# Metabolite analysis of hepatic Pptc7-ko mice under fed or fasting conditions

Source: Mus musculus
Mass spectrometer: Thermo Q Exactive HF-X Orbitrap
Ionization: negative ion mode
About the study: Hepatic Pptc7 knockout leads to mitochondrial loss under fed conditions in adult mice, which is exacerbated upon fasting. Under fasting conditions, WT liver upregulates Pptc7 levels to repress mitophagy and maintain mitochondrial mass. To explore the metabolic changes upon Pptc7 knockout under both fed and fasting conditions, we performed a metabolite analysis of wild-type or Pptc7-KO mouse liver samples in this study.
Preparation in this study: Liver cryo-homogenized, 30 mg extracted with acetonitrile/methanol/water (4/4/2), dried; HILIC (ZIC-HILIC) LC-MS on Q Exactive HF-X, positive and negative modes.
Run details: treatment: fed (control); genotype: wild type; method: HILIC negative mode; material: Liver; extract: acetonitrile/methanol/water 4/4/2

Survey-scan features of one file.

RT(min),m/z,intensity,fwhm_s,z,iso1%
2.24,202.108,5.5e5,18,-,-
2.24,171.138,5.3e5,15,-,-
2.24,273.010,5.2e5,8,-,-
2.24,127.075,5.0e5,8,-,-
2.24,663.338,5.0e5,10,-,-
2.24,810.529,5.0e5,36,-,-
2.25,186.113,3.1e6,8,1,10
2.25,206.082,2.6e6,21,-,-
2.25,177.022,1.6e6,7,-,-
2.25,430.835,1.5e6,14,1,37
2.25,158.081,1.4e6,15,-,-
2.25,255.000,1.2e6,5,-,-
2.25,201.113,1.0e6,8,-,-
2.25,83.024,8.3e5,43,-,-
2.25,139.006,8.0e5,8,-,-
2.25,463.999,7.7e5,8,-,-
2.25,178.050,7.7e5,11,-,-
2.25,157.122,7.5e5,10,-,-
2.25,142.014,7.0e5,38,-,-
2.25,190.054,6.5e5,7,-,-
2.25,145.086,6.3e5,9,-,-
2.25,208.072,5.9e5,16,-,-
2.25,309.095,3.6e6,22,-,-
2.25,84.950,3.2e6,19,-,-
2.25,142.998,2.8e6,45,-,-
2.25,452.817,1.2e6,19,-,-
2.25,386.949,6.7e5,11,-,-
2.25,156.943,5.7e5,24,-,-
2.25,196.902,5.3e5,13,-,-
2.26,573.805,6.5e5,13,-,-
2.26,232.694,6.5e5,16,-,-
2.26,273.171,5.4e5,6,-,-
2.27,173.957,4.6e6,26,1,15
2.27,293.945,2.2e6,16,-,-
2.27,155.946,9.8e5,23,-,-
2.27,740.523,7.8e5,15,-,-
2.27,632.771,5.4e5,11,-,-
2.28,392.905,1.7e6,68,-,-
2.28,512.838,1.5e6,26,-,-
2.28,233.978,7.2e5,22,-,-
